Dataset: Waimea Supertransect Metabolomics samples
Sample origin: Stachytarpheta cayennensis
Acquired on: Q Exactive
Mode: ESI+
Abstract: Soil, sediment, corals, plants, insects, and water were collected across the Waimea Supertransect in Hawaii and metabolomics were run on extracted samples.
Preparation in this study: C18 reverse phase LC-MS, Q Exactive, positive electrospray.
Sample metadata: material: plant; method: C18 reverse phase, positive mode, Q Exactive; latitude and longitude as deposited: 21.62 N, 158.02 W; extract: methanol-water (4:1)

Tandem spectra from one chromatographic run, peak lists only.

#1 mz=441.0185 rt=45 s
mz,intensity
306.9973,100
288.9866,78
270.9766,13
263.0079,3
244.9967,11
227.0074,4
217.0020,4
208.9969,80
190.9863,86
172.9758,28
165.0072,7
162.9912,4
154.9642,3
146.9965,7
144.9808,7
128.9858,4
126.9697,3
100.9915,11

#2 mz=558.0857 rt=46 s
mz,intensity
439.0542,100
397.0428,36
396.0355,41
379.0321,83
378.0255,10
337.0218,26
289.0009,19
277.0005,55
275.9925,37
233.9826,14
216.9798,25
215.9712,18
203.9713,31
198.9693,13
186.9691,47
185.9613,29
174.9694,14
173.9610,25

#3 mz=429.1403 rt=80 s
mz,intensity
429.1369,100
267.0847,3
249.0737,3
237.0347,34
236.9995,6
231.0625,1
229.1019,1
222.0803,1
217.0471,13
191.0295,3
175.0341,3
161.0184,16
147.0393,4
132.9872,4
120.9880,1

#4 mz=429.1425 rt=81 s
mz,intensity
429.1368,100
267.0840,4
249.0740,4
237.0345,28
236.9991,4
222.0800,2
217.0473,11
203.0523,2
191.0289,3
185.0417,2
175.0345,3
161.0186,15
147.0391,3
132.9874,2
118.9720,1
85.0289,1

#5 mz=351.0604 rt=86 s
mz,intensity
351.0598,3
333.0512,8
307.0697,18
289.0587,11
283.0705,9
265.0595,100
247.0486,24
237.0283,7
219.0175,12
144.0656,5
116.9864,4
98.9760,6
90.9772,3

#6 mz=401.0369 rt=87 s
mz,intensity
373.0413,7
357.0475,10
355.0308,14
315.0361,100
311.0418,5
297.0255,8
287.0418,33
240.9998,17
213.0732,4
203.0518,4
192.9788,4
184.9730,4
180.9789,3
178.9628,3
166.9629,16
138.9680,4

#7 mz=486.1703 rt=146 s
mz,intensity
451.1350,24
289.0819,100
271.0720,3
261.0870,15
174.0550,9
158.0602,18
156.0444,11
146.0601,6

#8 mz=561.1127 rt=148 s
mz,intensity
515.1067,41
387.0604,16
369.0490,22
365.0752,11
351.0391,11
347.0649,37
287.0443,10
243.0177,12
237.0283,22
219.0177,100
203.0232,15
201.0072,34
185.0125,30
177.0072,16
161.0124,25
158.9968,32
143.0020,27
98.9758,19

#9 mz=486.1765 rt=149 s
mz,intensity
451.1349,25
289.0819,100
261.0872,17
174.0551,7
158.0601,19
156.0445,12
146.0600,7
85.0292,4

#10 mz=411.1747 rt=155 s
mz,intensity
411.1755,80
248.0917,100
208.0975,8

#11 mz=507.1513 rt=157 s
mz,intensity
461.0982,3
281.0342,3
265.0683,48
247.0576,100
229.0484,4
215.0314,13

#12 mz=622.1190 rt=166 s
mz,intensity
622.1141,9
410.0296,56
396.0350,19
378.0245,11
322.0139,9
321.0060,6
311.9943,6
307.9981,45
277.0005,34
275.9923,49
263.9715,21
235.9760,12
233.9823,8
215.9723,7
209.0809,100
195.0652,14
191.0702,19
177.0546,18

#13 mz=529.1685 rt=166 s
mz,intensity
350.0872,10
346.0941,3
304.0815,33
276.0841,7
263.1277,6
216.0656,16
205.1225,5
186.0551,8
174.0551,100
158.0598,7
146.0603,5
85.0290,6

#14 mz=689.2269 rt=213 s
mz,intensity
657.2015,26
625.1754,40
451.1435,100
387.1810,10
265.1089,5

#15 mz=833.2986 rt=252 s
mz,intensity
833.2949,100
657.3928,4
637.2305,4
595.4456,3
551.6912,5
453.1530,12
451.1494,3
440.1454,4
437.1197,4
429.1529,4
412.9909,4
366.3543,3
218.0547,5
205.0475,23
191.0703,4
175.0365,66
113.0188,3

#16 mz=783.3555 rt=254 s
mz,intensity
455.1312,100
437.1207,87
423.1041,20
409.1254,7
405.0943,34
381.1325,3
377.0989,11
373.0670,18
351.2137,40
345.0728,4
247.0582,5
231.0634,18
229.0472,87
199.0371,10
198.0291,9
197.0214,13

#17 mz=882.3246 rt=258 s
mz,intensity
415.1387,73
397.1282,100
365.1021,23
229.0477,4
207.0652,9
191.0703,83
190.0623,4
189.0546,17
159.0441,8

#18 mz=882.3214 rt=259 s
mz,intensity
415.1387,75
397.1282,100
365.1017,21
207.0653,7
191.0703,79
190.0626,4
189.0547,17
175.0390,3
159.0439,7

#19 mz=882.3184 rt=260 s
mz,intensity
415.1388,74
397.1283,100
365.1018,22
207.0654,6
191.0703,82
190.0626,4
189.0546,15
159.0440,10

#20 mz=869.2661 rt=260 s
mz,intensity
455.1315,67
450.3099,5
449.3046,5
437.1210,77
432.3011,7
423.1048,21
420.2993,5
409.1273,4
405.0944,35
377.1012,12
373.0682,22
247.0587,4
231.0630,21
229.0471,100
199.0363,10
198.0287,12
197.0208,16
85.0293,4

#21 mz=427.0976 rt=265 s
mz,intensity
395.0773,11
377.0649,19
367.0798,12
351.0858,9
323.0911,11
317.0443,11
221.0444,93
207.0645,31
207.0288,100
205.0495,16
193.0496,53
191.0703,44
189.0182,62
175.0389,20
165.0547,10
161.0233,59
159.0440,15
133.0284,10

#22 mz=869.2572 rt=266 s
mz,intensity
455.1315,62
437.1205,81
423.1066,8
405.0941,30
377.1012,9
373.0679,18
231.0627,19
229.0471,100
199.0366,5
198.0285,10
197.0210,16

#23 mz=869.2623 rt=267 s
mz,intensity
455.1317,62
437.1205,70
437.0627,5
425.1186,3
423.1053,14
409.1235,5
405.0943,28
381.1318,4
377.0998,9
373.0674,22
345.0715,4
231.0628,26
230.0544,3
229.0471,100
199.0366,10
198.0278,12
197.0208,18
191.0706,3

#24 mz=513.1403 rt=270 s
mz,intensity
495.0933,6
481.1108,100
469.1059,8
449.0850,18
437.1257,7
405.0975,8
275.0527,51
261.0741,28
245.0791,6
244.0345,62
243.0260,10
229.0478,8
130.8731,5
102.9227,5

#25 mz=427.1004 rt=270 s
mz,intensity
395.0781,46
377.0650,33
367.0838,19
363.0517,29
349.0704,24
335.0572,32
317.0444,35
307.0623,22
289.0498,26
221.0803,51
221.0446,46
207.0651,26
205.0494,35
193.0496,45
191.0703,100
161.0598,59
161.0234,32
159.0442,37

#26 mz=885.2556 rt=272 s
mz,intensity
638.8658,5
455.1302,27
453.1153,100
449.0848,10
440.7003,5
437.1209,34
435.1063,7
405.0946,16
377.1015,9
373.0703,5
304.0946,5
291.0913,5
243.0269,5
231.0629,26
231.0278,10
229.0469,46
197.0209,6

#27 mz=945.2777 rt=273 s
mz,intensity
513.1370,50
481.1097,16
455.1310,83
449.0829,7
437.1206,74
423.1057,17
405.0939,30
377.0992,10
373.0672,17
276.0580,7
261.0732,22
244.0342,7
231.0629,21
229.0470,100
199.0360,8
198.0289,14
197.0211,15
85.0290,13

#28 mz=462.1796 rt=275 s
mz,intensity
381.0979,6
377.0651,8
371.1120,6
367.0807,4
363.0862,7
353.1025,4
349.0709,7
321.0770,6
317.0444,8
311.0917,10
279.0655,4
207.0652,100
205.0496,26
193.0496,28
175.0390,27
147.0441,7
133.0285,6
119.0493,6

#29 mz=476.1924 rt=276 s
mz,intensity
427.1026,7
409.0922,14
399.1070,10
395.0758,6
381.0971,7
377.0657,22
367.0804,10
349.0703,10
345.0386,7
325.0706,7
285.0388,10
221.0444,9
207.0652,100
205.0494,7
193.0496,24
175.0389,23
165.0546,5
147.0440,7

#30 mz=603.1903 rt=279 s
mz,intensity
603.1866,23
571.1608,9
543.1582,7
365.1015,7
335.0919,10
303.0661,11
207.0653,23
206.0576,12
205.0500,30
193.0493,7
192.1392,7
192.0781,15
191.0704,100
189.0547,36
177.0548,7
175.0396,9
173.0240,10
159.0440,23
